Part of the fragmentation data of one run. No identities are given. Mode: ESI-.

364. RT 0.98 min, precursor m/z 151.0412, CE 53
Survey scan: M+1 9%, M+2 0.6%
BEGIN PEAKS
137.0213 : 999
96.0181 : 463
109.0265 : 337
93.0310 : 331
77.0200 : 267
91.9733 : 244
51.0400 : 184
END PEAKS

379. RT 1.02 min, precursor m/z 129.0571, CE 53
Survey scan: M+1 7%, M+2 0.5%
BEGIN PEAKS
129.0571 : 999
91.9746 : 94
85.0299 : 54
98.1077 : 36
66.8869 : 33
END PEAKS

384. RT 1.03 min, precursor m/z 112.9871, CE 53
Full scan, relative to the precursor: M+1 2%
BEGIN PEAKS
68.9958 : 999
112.9871 : 40
END PEAKS

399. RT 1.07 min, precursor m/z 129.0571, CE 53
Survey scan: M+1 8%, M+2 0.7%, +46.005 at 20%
BEGIN PEAKS
91.9751 : 999
115.9220 : 962
85.0665 : 759
87.0462 : 483
124.0401 : 473
89.8882 : 452
END PEAKS

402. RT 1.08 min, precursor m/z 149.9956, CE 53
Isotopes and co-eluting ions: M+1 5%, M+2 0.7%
BEGIN PEAKS
149.9962 : 999
106.0059 : 539
76.5471 : 175
85.2390 : 153
73.0177 : 146
55.7123 : 131
62.5175 : 130
END PEAKS

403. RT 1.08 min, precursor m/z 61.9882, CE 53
BEGIN PEAKS
61.9883 : 999
END PEAKS

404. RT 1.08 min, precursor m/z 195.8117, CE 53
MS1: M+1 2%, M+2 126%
BEGIN PEAKS
160.8433 : 999
195.8118 : 213
91.9733 : 121
91.9783 : 59
END PEAKS

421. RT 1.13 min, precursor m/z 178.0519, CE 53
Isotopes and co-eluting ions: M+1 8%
BEGIN PEAKS
91.9757 : 999
101.2004 : 773
73.7892 : 754
61.5043 : 665
50.3556 : 624
END PEAKS

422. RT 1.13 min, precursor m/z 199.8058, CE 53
BEGIN PEAKS
91.2828 : 999
82.0688 : 966
128.0526 : 965
155.2260 : 950
83.9577 : 937
70.8067 : 870
116.3278 : 870
155.3619 : 854
137.7529 : 844
57.4074 : 769
END PEAKS

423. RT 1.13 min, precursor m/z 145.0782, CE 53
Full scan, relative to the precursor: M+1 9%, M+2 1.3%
BEGIN PEAKS
145.0781 : 999
111.0580 : 97
109.0810 : 87
54.0824 : 78
END PEAKS

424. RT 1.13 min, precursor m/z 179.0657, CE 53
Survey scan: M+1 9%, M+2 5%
BEGIN PEAKS
145.0783 : 999
57.9755 : 314
179.0662 : 92
79.1120 : 39
69.9055 : 34
END PEAKS

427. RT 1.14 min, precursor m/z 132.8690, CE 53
BEGIN PEAKS
132.8692 : 999
130.1517 : 135
71.7650 : 117
76.1714 : 113
END PEAKS

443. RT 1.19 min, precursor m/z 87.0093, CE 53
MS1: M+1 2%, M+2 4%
BEGIN PEAKS
87.0091 : 999
58.3422 : 890
64.9498 : 843
55.3853 : 759
END PEAKS

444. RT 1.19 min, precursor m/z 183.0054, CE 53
BEGIN PEAKS
131.1642 : 999
100.3316 : 988
61.9461 : 977
85.2288 : 972
147.2164 : 904
80.6857 : 816
END PEAKS

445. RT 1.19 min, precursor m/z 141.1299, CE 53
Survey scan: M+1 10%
BEGIN PEAKS
85.0663 : 999
113.0986 : 812
141.1299 : 727
57.0344 : 104
64.0648 : 99
END PEAKS

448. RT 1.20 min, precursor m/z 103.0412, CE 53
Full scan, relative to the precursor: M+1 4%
BEGIN PEAKS
59.0137 : 999
96.4938 : 499
67.5582 : 427
68.8807 : 397
END PEAKS

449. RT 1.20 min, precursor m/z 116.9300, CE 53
BEGIN PEAKS
99.9269 : 999
116.9302 : 806
111.6238 : 79
62.7036 : 78
66.9836 : 77
58.1064 : 74
114.8287 : 74
54.2711 : 70
55.2300 : 70
55.1713 : 64
END PEAKS

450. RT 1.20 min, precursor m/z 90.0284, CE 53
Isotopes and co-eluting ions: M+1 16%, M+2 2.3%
BEGIN PEAKS
90.0286 : 999
81.5272 : 265
59.6480 : 258
59.6360 : 252
END PEAKS

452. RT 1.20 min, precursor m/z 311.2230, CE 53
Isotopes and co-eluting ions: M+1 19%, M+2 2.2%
BEGIN PEAKS
250.2267 : 999
91.9734 : 865
240.7626 : 655
223.2484 : 632
128.9314 : 599
68.0287 : 583
124.1672 : 562
97.0110 : 540
END PEAKS

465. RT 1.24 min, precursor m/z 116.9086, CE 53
BEGIN PEAKS
99.9268 : 999
63.9993 : 99
101.0990 : 98
53.0435 : 87
END PEAKS

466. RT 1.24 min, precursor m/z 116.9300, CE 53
BEGIN PEAKS
107.6117 : 999
101.3003 : 942
90.2023 : 931
85.5690 : 862
56.4739 : 786
END PEAKS

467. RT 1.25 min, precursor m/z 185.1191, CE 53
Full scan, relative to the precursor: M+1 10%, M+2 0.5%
BEGIN PEAKS
59.0137 : 999
91.9741 : 88
175.6203 : 67
102.7967 : 67
72.7623 : 64
50.4222 : 62
50.9999 : 56
52.1786 : 52
END PEAKS

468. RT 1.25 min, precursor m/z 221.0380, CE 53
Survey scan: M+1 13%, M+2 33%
BEGIN PEAKS
221.0383 : 999
185.0627 : 395
71.0503 : 279
END PEAKS

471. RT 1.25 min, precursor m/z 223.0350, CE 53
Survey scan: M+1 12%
BEGIN PEAKS
223.0345 : 999
130.9300 : 803
161.3382 : 766
91.9766 : 730
69.1108 : 684
71.3685 : 663
52.7052 : 653
60.1081 : 621
END PEAKS

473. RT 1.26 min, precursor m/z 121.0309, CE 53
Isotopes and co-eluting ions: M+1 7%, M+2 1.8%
BEGIN PEAKS
121.0308 : 999
118.8433 : 396
105.0075 : 276
79.0786 : 262
56.0217 : 214
END PEAKS

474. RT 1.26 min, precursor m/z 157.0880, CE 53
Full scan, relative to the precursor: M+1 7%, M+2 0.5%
BEGIN PEAKS
115.0780 : 999
59.0137 : 799
53.3830 : 366
114.8135 : 351
105.3841 : 314
107.9317 : 285
64.1567 : 282
112.3590 : 276
97.6192 : 271
85.3643 : 268
62.3977 : 254
END PEAKS

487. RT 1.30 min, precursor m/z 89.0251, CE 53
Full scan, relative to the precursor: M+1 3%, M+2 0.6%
BEGIN PEAKS
89.0251 : 999
87.0096 : 22
76.8280 : 14
68.7287 : 13
51.4614 : 13
END PEAKS

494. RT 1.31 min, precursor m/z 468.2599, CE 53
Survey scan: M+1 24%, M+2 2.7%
BEGIN PEAKS
61.9883 : 999
91.9748 : 138
122.3430 : 102
84.4842 : 90
70.7395 : 86
END PEAKS

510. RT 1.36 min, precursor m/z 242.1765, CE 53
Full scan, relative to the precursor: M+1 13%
BEGIN PEAKS
183.2951 : 999
148.1267 : 924
91.9768 : 764
114.4969 : 746
55.2855 : 697
65.7768 : 644
60.6178 : 631
51.3677 : 587
END PEAKS

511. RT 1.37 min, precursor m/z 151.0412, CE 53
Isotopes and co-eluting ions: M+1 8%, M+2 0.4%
BEGIN PEAKS
107.0515 : 999
151.0412 : 166
92.0277 : 30
106.0435 : 28
108.0230 : 25
121.0310 : 24
END PEAKS

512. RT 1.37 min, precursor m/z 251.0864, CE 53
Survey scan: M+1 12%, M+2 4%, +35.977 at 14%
BEGIN PEAKS
145.0783 : 999
88.0413 : 152
217.1000 : 87
251.0890 : 66
238.1204 : 55
232.9396 : 50
88.0363 : 45
57.9754 : 43
END PEAKS

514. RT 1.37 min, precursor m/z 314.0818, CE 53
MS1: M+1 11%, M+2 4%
BEGIN PEAKS
61.9883 : 999
241.8913 : 469
242.0112 : 445
186.1162 : 420
101.1384 : 383
112.1358 : 375
END PEAKS

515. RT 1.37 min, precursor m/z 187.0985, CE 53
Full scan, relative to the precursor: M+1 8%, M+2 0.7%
BEGIN PEAKS
125.0985 : 999
187.0985 : 703
97.0668 : 114
123.0831 : 88
143.0517 : 77
57.0345 : 69
91.9759 : 58
95.0512 : 52
141.1295 : 40
END PEAKS

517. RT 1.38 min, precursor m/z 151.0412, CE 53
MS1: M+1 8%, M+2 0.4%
BEGIN PEAKS
109.0672 : 999
91.9769 : 248
124.0771 : 125
83.7400 : 124
109.7943 : 117
65.5193 : 103
63.7294 : 102
50.5508 : 98
82.2443 : 96
END PEAKS

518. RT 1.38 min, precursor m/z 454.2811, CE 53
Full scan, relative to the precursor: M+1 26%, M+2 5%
BEGIN PEAKS
61.9884 : 999
91.9741 : 253
220.1727 : 157
187.7894 : 153
120.0263 : 150
243.9875 : 148
END PEAKS

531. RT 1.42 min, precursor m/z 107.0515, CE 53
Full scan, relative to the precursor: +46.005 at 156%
BEGIN PEAKS
91.9721 : 999
107.0515 : 776
60.3777 : 681
82.5009 : 672
56.6355 : 627
80.7159 : 618
END PEAKS

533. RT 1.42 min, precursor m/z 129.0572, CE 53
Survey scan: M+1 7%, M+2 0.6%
BEGIN PEAKS
129.0572 : 999
79.9408 : 38
75.6908 : 38
93.5495 : 34
58.5691 : 30
END PEAKS

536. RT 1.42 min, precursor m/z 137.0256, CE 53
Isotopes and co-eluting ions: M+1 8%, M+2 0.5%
BEGIN PEAKS
93.0355 : 999
137.0257 : 156
65.0396 : 71
END PEAKS

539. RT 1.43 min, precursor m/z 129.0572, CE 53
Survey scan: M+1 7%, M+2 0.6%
BEGIN PEAKS
72.9475 : 999
88.8186 : 940
64.5747 : 857
61.9958 : 843
END PEAKS

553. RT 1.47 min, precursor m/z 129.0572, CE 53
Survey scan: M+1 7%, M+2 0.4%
BEGIN PEAKS
85.0664 : 999
124.1588 : 145
87.4482 : 130
91.3370 : 122
55.3735 : 117
52.9912 : 111
51.7152 : 105
END PEAKS

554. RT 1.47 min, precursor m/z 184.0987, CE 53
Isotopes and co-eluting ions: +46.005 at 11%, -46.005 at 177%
BEGIN PEAKS
112.7012 : 999
74.0250 : 907
72.5002 : 906
91.9741 : 896
131.5015 : 847
61.0483 : 799
61.5048 : 795
END PEAKS

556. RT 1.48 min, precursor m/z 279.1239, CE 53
BEGIN PEAKS
96.9611 : 999
79.9577 : 292
191.1451 : 126
95.9532 : 98
279.1251 : 60
235.1345 : 39
END PEAKS

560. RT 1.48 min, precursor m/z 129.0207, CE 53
BEGIN PEAKS
85.0301 : 999
129.0208 : 505
101.0256 : 449
END PEAKS

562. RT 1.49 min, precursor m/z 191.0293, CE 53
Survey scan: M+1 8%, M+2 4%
BEGIN PEAKS
57.9756 : 999
191.0294 : 405
END PEAKS

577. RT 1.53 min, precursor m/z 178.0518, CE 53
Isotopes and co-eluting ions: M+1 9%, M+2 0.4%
BEGIN PEAKS
134.0623 : 999
178.0519 : 949
132.0466 : 53
END PEAKS

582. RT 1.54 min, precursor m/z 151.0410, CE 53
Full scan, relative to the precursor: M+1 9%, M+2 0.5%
BEGIN PEAKS
137.0212 : 999
109.0265 : 471
93.0310 : 436
96.0182 : 369
95.0148 : 235
108.0231 : 187
136.0178 : 171
92.0281 : 124
92.0225 : 71
124.0135 : 43
82.0064 : 39
123.0100 : 39
122.0342 : 38
83.0099 : 36
120.0188 : 26
END PEAKS

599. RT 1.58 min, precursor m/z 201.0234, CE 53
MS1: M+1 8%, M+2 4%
BEGIN PEAKS
121.0673 : 999
201.0235 : 466
79.9577 : 379
106.0436 : 274
80.9656 : 24
END PEAKS

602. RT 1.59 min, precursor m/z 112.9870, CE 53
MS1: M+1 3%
BEGIN PEAKS
68.9958 : 999
112.9870 : 38
END PEAKS

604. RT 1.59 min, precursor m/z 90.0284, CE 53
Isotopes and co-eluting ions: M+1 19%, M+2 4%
BEGIN PEAKS
90.0285 : 999
72.0174 : 34
88.0128 : 15
78.9923 : 6
END PEAKS

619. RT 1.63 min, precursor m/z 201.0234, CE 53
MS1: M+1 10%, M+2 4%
BEGIN PEAKS
122.0707 : 999
79.9579 : 416
107.0470 : 366
121.0670 : 154
106.0436 : 139
91.9743 : 136
133.1212 : 129
123.9262 : 107
57.0599 : 105
53.9408 : 92
END PEAKS

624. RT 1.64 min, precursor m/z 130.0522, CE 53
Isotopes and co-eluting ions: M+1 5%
BEGIN PEAKS
74.0249 : 999
88.0410 : 486
58.0297 : 413
130.0522 : 207
86.0618 : 56
END PEAKS

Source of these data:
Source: Rattus norvegicus
MS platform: Thermo Q Exactive Orbitrap
This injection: time: 3 weeks treatment; health: control (group housed); material: serum; treatment: vehicle (saline); group: Control
Study: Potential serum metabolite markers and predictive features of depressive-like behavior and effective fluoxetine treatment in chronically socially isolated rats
